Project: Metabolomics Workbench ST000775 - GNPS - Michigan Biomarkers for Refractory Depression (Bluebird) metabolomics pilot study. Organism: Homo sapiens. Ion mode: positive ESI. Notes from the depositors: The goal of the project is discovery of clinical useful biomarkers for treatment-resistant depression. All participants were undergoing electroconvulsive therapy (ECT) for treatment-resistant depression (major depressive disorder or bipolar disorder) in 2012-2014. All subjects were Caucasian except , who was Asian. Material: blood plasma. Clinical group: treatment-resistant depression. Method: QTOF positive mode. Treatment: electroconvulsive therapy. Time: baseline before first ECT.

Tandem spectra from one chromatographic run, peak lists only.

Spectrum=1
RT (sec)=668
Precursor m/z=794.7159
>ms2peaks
Ion at 794.7189, int. 100
Ion at 549.5228, int. 32
Ion at 777.7606, int. 27
Ion at 523.4745, int. 27
Ion at 495.4367, int. 22
Ion at 521.4578, int. 20
Ion at 549.4922, int. 19
Ion at 535.5022, int. 16
Ion at 537.4746, int. 10
Ion at 577.5143, int. 9
//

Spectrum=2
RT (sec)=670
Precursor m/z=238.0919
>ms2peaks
Ion at 116.9681, int. 100
Ion at 196.0385, int. 98
Ion at 117.9724, int. 47
Ion at 195.0361, int. 42
Ion at 88.9389, int. 7
Ion at 134.9794, int. 6
Ion at 135.9816, int. 6
Ion at 114.9522, int. 5
Ion at 221.1563, int. 3
Ion at 152.9885, int. 2
//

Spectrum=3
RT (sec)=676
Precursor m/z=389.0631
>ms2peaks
Ion at 195.0363, int. 100
Ion at 116.9684, int. 30
Ion at 371.0562, int. 20
Ion at 389.0664, int. 7
Ion at 134.9787, int. 4
Ion at 152.9903, int. 2
Ion at 329.0107, int. 2
//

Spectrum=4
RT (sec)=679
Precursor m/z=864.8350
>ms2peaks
Ion at 591.5668, int. 100
Ion at 565.5513, int. 65
Ion at 577.5197, int. 28
Ion at 593.5866, int. 22
Ion at 847.8171, int. 11
Ion at 563.5333, int. 11
Ion at 579.5283, int. 7
Ion at 847.7888, int. 6
Ion at 563.4985, int. 5
Ion at 605.5431, int. 5
//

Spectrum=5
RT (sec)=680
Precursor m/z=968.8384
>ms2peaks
Ion at 671.5831, int. 100
Ion at 671.6274, int. 66
Ion at 669.6146, int. 63
Ion at 951.8742, int. 45
Ion at 647.5700, int. 8
Ion at 669.5569, int. 6
Ion at 649.6226, int. 5
Ion at 601.5319, int. 5
Ion at 673.6276, int. 4
Ion at 695.6329, int. 4
//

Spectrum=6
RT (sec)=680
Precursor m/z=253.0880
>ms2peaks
Ion at 195.0368, int. 100
Ion at 116.9687, int. 74
Ion at 59.0631, int. 43
Ion at 253.0902, int. 12
Ion at 134.9789, int. 6
Ion at 114.9525, int. 3
Ion at 88.9371, int. 3
Ion at 152.9901, int. 3
Ion at 193.0026, int. 3
Ion at 150.9559, int. 1
//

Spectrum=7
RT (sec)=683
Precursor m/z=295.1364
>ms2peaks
Ion at 237.0839, int. 100
Ion at 195.0363, int. 97
Ion at 116.9684, int. 59
Ion at 134.9791, int. 6
Ion at 295.1387, int. 4
Ion at 196.0387, int. 3
Ion at 152.9897, int. 3
Ion at 114.9535, int. 2
Ion at 88.9366, int. 1
Ion at 59.0631, int. 1
//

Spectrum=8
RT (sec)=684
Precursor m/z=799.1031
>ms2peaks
Ion at 411.0465, int. 100
Ion at 217.0179, int. 57
Ion at 605.0701, int. 30
Ion at 799.1012, int. 17
Ion at 587.0601, int. 4
Ion at 393.0379, int. 3
//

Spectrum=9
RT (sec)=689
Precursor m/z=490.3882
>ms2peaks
Ion at 490.3903, int. 100
Ion at 100.1134, int. 82
Ion at 238.0872, int. 75
Ion at 237.0839, int. 55
Ion at 195.0364, int. 52
Ion at 196.0360, int. 29
Ion at 313.2739, int. 16
Ion at 391.2957, int. 12
Ion at 432.1066, int. 11
Ion at 473.3444, int. 8
//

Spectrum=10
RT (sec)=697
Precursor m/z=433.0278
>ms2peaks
Ion at 239.0003, int. 100
Ion at 433.0288, int. 38
Ion at 195.0365, int. 35
Ion at 239.0890, int. 30
Ion at 238.0869, int. 19
Ion at 217.0178, int. 15
Ion at 237.0821, int. 13
Ion at 314.9834, int. 11
Ion at 372.9438, int. 11
Ion at 196.0386, int. 10
//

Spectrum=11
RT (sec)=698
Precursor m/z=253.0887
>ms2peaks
Ion at 195.0371, int. 100
Ion at 116.9687, int. 77
Ion at 59.0636, int. 43
Ion at 253.0906, int. 10
Ion at 134.9784, int. 8
Ion at 88.9380, int. 4
Ion at 114.9525, int. 3
Ion at 152.9897, int. 3
Ion at 193.0046, int. 3
Ion at 150.9548, int. 1
//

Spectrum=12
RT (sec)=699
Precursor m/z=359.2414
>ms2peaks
Ion at 359.2411, int. 100
Ion at 238.9987, int. 16
Ion at 342.0980, int. 16
Ion at 217.0182, int. 15
Ion at 341.3082, int. 8
Ion at 299.0125, int. 8
Ion at 238.9305, int. 3
Ion at 298.9548, int. 2
Ion at 196.9444, int. 2
Ion at 299.0736, int. 2
//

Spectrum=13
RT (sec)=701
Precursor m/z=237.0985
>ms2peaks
Ion at 116.9686, int. 100
Ion at 195.0365, int. 68
Ion at 134.9787, int. 9
Ion at 88.9375, int. 7
Ion at 114.9527, int. 5
Ion at 152.9895, int. 3
Ion at 92.9325, int. 1
//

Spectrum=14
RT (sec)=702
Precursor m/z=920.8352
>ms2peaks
Ion at 623.5745, int. 100
Ion at 920.8389, int. 89
Ion at 647.5744, int. 21
Ion at 369.3516, int. 8
Ion at 621.5591, int. 4
Ion at 367.3371, int. 4
Ion at 473.4429, int. 2
Ion at 649.5846, int. 2
Ion at 201.1641, int. 1
Ion at 860.5836, int. 1
//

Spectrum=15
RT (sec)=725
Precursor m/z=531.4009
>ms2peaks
Ion at 237.0831, int. 100
Ion at 195.0359, int. 39
Ion at 295.1369, int. 27
Ion at 531.4001, int. 26
Ion at 337.1027, int. 8
Ion at 116.9683, int. 6
Ion at 337.1416, int. 3
Ion at 426.9979, int. 3
Ion at 337.0408, int. 3
Ion at 411.0468, int. 3
//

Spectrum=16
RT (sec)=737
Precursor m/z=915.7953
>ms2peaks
Ion at 915.8079, int. 100
Ion at 721.4795, int. 16
Ion at 59.0626, int. 5
Ion at 612.8882, int. 2
Ion at 611.8781, int. 2
Ion at 253.0891, int. 1
Ion at 830.5726, int. 1
Ion at 830.7501, int. 1
Ion at 721.5855, int. 1
Ion at 195.0374, int. 1
//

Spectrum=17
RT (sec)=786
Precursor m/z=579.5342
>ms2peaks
Ion at 579.5329, int. 100
Ion at 195.0359, int. 5
Ion at 519.2128, int. 2
Ion at 385.1805, int. 2
Ion at 217.0188, int. 2
Ion at 385.2777, int. 2
Ion at 239.0011, int. 1
Ion at 519.1287, int. 1
Ion at 253.0874, int. 1
Ion at 519.2578, int. 1
//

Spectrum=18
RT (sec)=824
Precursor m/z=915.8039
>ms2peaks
Ion at 915.8073, int. 100
Ion at 721.4833, int. 17
Ion at 721.5289, int. 6
Ion at 59.0635, int. 5
Ion at 830.5854, int. 2
Ion at 253.0841, int. 2
Ion at 721.5905, int. 1
Ion at 833.5735, int. 1
Ion at 611.8638, int. 1
Ion at 195.0458, int. 1
//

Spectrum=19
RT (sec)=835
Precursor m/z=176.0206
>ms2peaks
Ion at 118.0869, int. 100
Ion at 98.9758, int. 59
Ion at 158.0131, int. 36
Ion at 58.0681, int. 7
Ion at 159.0655, int. 6
Ion at 59.0756, int. 5
Ion at 141.0916, int. 5
Ion at 141.0539, int. 5
Ion at 54.9885, int. 4
Ion at 146.0963, int. 3
//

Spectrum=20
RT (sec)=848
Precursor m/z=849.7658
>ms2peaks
Ion at 849.7683, int. 100
Ion at 576.5049, int. 17
Ion at 578.5121, int. 9
Ion at 550.4901, int. 8
Ion at 575.5026, int. 7
Ion at 549.4865, int. 5
Ion at 552.5055, int. 5
Ion at 577.5152, int. 3
Ion at 551.5082, int. 2
Ion at 604.5400, int. 2
//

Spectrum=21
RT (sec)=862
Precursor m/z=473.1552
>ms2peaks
Ion at 237.0828, int. 100
Ion at 195.0358, int. 82
Ion at 473.1547, int. 23
Ion at 116.9680, int. 17
Ion at 279.0945, int. 13
Ion at 390.9740, int. 4
Ion at 134.9790, int. 4
Ion at 412.9975, int. 3
Ion at 413.2686, int. 2
Ion at 412.9666, int. 2
//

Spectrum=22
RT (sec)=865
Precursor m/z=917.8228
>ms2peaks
Ion at 917.8215, int. 100
Ion at 59.0625, int. 5
Ion at 857.5444, int. 2
Ion at 723.4962, int. 2
Ion at 822.4837, int. 1
Ion at 832.5594, int. 1
Ion at 613.9044, int. 1
Ion at 750.4772, int. 1
Ion at 723.5149, int. 1
Ion at 723.6298, int. 1
//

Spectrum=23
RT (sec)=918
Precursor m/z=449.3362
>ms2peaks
Ion at 449.3422, int. 100
Ion at 59.0628, int. 58
Ion at 195.0388, int. 15
Ion at 388.9777, int. 7
Ion at 405.0281, int. 7
Ion at 116.9701, int. 4
Ion at 387.0813, int. 4
Ion at 345.0106, int. 4
Ion at 232.9828, int. 4
Ion at 388.9384, int. 4
//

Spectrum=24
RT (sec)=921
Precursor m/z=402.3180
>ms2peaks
Ion at 341.9441, int. 100
Ion at 256.9641, int. 98
Ion at 385.2978, int. 90
Ion at 281.9596, int. 54
Ion at 237.9685, int. 46
Ion at 342.0892, int. 27
Ion at 283.2640, int. 26
Ion at 385.2385, int. 25
Ion at 214.9531, int. 23
Ion at 344.0759, int. 20
//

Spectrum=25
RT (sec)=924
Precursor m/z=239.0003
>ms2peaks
Ion at 239.0003, int. 100
Ion at 197.0421, int. 61
Ion at 116.9681, int. 60
Ion at 163.0754, int. 36
Ion at 196.0408, int. 20
Ion at 117.9713, int. 19
Ion at 105.0345, int. 18
Ion at 180.9784, int. 17
Ion at 80.9487, int. 10
Ion at 195.0351, int. 7
//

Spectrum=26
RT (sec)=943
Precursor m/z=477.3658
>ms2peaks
Ion at 477.3693, int. 100
Ion at 417.0522, int. 82
Ion at 59.0624, int. 37
Ion at 416.9814, int. 36
Ion at 195.0337, int. 29
Ion at 356.9583, int. 24
Ion at 217.0201, int. 23
Ion at 460.2756, int. 22
Ion at 283.2276, int. 19
Ion at 314.9846, int. 17
//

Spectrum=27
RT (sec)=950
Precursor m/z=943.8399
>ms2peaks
Ion at 943.8389, int. 100
Ion at 59.0632, int. 6
Ion at 195.0339, int. 1
Ion at 940.8113, int. 1
//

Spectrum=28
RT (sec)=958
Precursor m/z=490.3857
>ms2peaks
Ion at 490.3880, int. 100
Ion at 237.0830, int. 68
Ion at 238.0845, int. 67
Ion at 100.1128, int. 52
Ion at 195.0378, int. 51
Ion at 196.0381, int. 26
Ion at 296.1402, int. 20
Ion at 432.1116, int. 13
Ion at 430.0236, int. 9
Ion at 116.9683, int. 9
//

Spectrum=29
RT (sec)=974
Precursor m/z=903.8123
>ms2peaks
Ion at 903.8049, int. 100
Ion at 604.5375, int. 39
Ion at 603.5344, int. 20
Ion at 709.6022, int. 1
Ion at 606.5546, int. 1
Ion at 602.5215, int. 1
Ion at 886.7958, int. 1
Ion at 265.2531, int. 1
Ion at 601.5114, int. 1
//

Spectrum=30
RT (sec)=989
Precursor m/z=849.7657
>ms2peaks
Ion at 849.7693, int. 100
Ion at 576.5078, int. 11
Ion at 550.4926, int. 10
Ion at 578.5185, int. 10
Ion at 575.4980, int. 7
Ion at 577.5166, int. 5
Ion at 549.4872, int. 4
Ion at 552.5081, int. 4
Ion at 551.5067, int. 3
Ion at 603.5280, int. 2
//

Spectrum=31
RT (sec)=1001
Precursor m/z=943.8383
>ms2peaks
Ion at 943.8417, int. 100
Ion at 59.0625, int. 6
Ion at 926.6631, int. 1
Ion at 883.5950, int. 1
//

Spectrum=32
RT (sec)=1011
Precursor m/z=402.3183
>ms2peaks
Ion at 341.9445, int. 100
Ion at 256.9648, int. 93
Ion at 385.2975, int. 58
Ion at 237.9694, int. 46
Ion at 281.9590, int. 45
Ion at 214.9564, int. 22
Ion at 342.0928, int. 18
Ion at 257.0029, int. 14
Ion at 274.9766, int. 14
Ion at 154.9342, int. 11
//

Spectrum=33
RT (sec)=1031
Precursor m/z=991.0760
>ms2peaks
Ion at 603.0280, int. 100
Ion at 797.0547, int. 76
Ion at 973.0808, int. 24
Ion at 991.0855, int. 14
Ion at 500.9232, int. 3
Ion at 601.1085, int. 3
Ion at 930.8395, int. 2
Ion at 930.9733, int. 2
Ion at 722.8486, int. 2
Ion at 703.6526, int. 2
//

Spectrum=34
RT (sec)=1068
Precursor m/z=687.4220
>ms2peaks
Ion at 539.0116, int. 100
Ion at 678.9142, int. 85
Ion at 627.0333, int. 57
Ion at 133.0854, int. 54
Ion at 238.9987, int. 40
Ion at 656.9064, int. 37
Ion at 177.1122, int. 35
Ion at 685.0303, int. 34
Ion at 479.0341, int. 28
Ion at 89.0589, int. 27
//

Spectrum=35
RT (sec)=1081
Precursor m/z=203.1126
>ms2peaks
Ion at 101.0088, int. 100
Ion at 82.9989, int. 91
Ion at 143.0553, int. 72
Ion at 203.1107, int. 29
Ion at 143.0188, int. 27
Ion at 161.0654, int. 14
Ion at 111.0042, int. 13
Ion at 185.0914, int. 9
Ion at 167.0804, int. 9
Ion at 119.0192, int. 9
//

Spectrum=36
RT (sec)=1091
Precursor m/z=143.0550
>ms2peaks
Ion at 82.9986, int. 100
Ion at 101.0077, int. 90
Ion at 96.0695, int. 46
Ion at 101.9520, int. 38
Ion at 111.0021, int. 31
Ion at 125.0691, int. 29
Ion at 84.0836, int. 17
Ion at 57.9865, int. 16
Ion at 83.0158, int. 15
Ion at 101.9736, int. 15
//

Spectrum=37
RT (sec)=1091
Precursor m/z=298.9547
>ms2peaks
Ion at 187.0009, int. 100
Ion at 130.9392, int. 75
Ion at 298.9569, int. 70
Ion at 216.9504, int. 48
Ion at 243.0613, int. 36
Ion at 98.9783, int. 35
Ion at 238.9985, int. 34
Ion at 257.9672, int. 28
Ion at 217.0185, int. 23
Ion at 159.0005, int. 18
//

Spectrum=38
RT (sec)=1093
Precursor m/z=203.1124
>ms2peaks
Ion at 82.9991, int. 100
Ion at 101.0087, int. 97
Ion at 143.0555, int. 87
Ion at 161.0666, int. 27
Ion at 143.0189, int. 24
Ion at 111.0051, int. 13
Ion at 119.0186, int. 11
Ion at 167.0787, int. 9
Ion at 161.0305, int. 6
Ion at 185.0965, int. 6
//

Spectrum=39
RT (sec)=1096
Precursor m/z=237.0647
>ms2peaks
Ion at 116.9688, int. 100
Ion at 195.0360, int. 87
Ion at 98.9760, int. 26
Ion at 158.9964, int. 14
Ion at 159.0324, int. 10
Ion at 134.9783, int. 10
Ion at 88.9376, int. 8
Ion at 114.9531, int. 5
Ion at 152.9877, int. 3
Ion at 219.0927, int. 3
//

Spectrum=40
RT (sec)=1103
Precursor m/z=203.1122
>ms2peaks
Ion at 82.9986, int. 100
Ion at 101.0090, int. 93
Ion at 143.0560, int. 79
Ion at 143.0207, int. 19
Ion at 161.0619, int. 17
Ion at 111.0035, int. 16
Ion at 203.1159, int. 15
Ion at 161.0254, int. 10
Ion at 167.0789, int. 10
Ion at 155.0757, int. 7
//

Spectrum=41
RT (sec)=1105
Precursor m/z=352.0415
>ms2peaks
Ion at 232.9829, int. 100
Ion at 293.0021, int. 65
Ion at 352.0459, int. 29
Ion at 148.8885, int. 24
Ion at 146.8727, int. 24
Ion at 311.0141, int. 19
Ion at 250.9989, int. 17
Ion at 294.0163, int. 5
Ion at 292.0293, int. 1
Ion at 59.0608, int. 1
//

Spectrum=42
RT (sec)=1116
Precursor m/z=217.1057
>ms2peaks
Ion at 98.9759, int. 100
Ion at 158.0121, int. 46
Ion at 157.0172, int. 28
Ion at 217.1056, int. 27
Ion at 54.9883, int. 6
Ion at 114.9182, int. 6
Ion at 71.9526, int. 4
Ion at 111.0442, int. 3
Ion at 56.9674, int. 3
Ion at 97.9914, int. 2
//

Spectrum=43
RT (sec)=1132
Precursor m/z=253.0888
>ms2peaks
Ion at 195.0356, int. 100
Ion at 116.9681, int. 60
Ion at 59.0628, int. 29
Ion at 253.0903, int. 11
Ion at 134.9788, int. 5
Ion at 88.9385, int. 3
Ion at 152.9900, int. 3
Ion at 114.9521, int. 2
//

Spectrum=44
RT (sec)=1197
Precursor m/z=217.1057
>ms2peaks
Ion at 98.9762, int. 100
Ion at 158.0131, int. 55
Ion at 217.1054, int. 50
Ion at 157.0200, int. 20
Ion at 173.0825, int. 5
Ion at 54.9878, int. 5
Ion at 97.9921, int. 4
Ion at 71.9533, int. 4
Ion at 111.0427, int. 4
Ion at 175.9856, int. 4
//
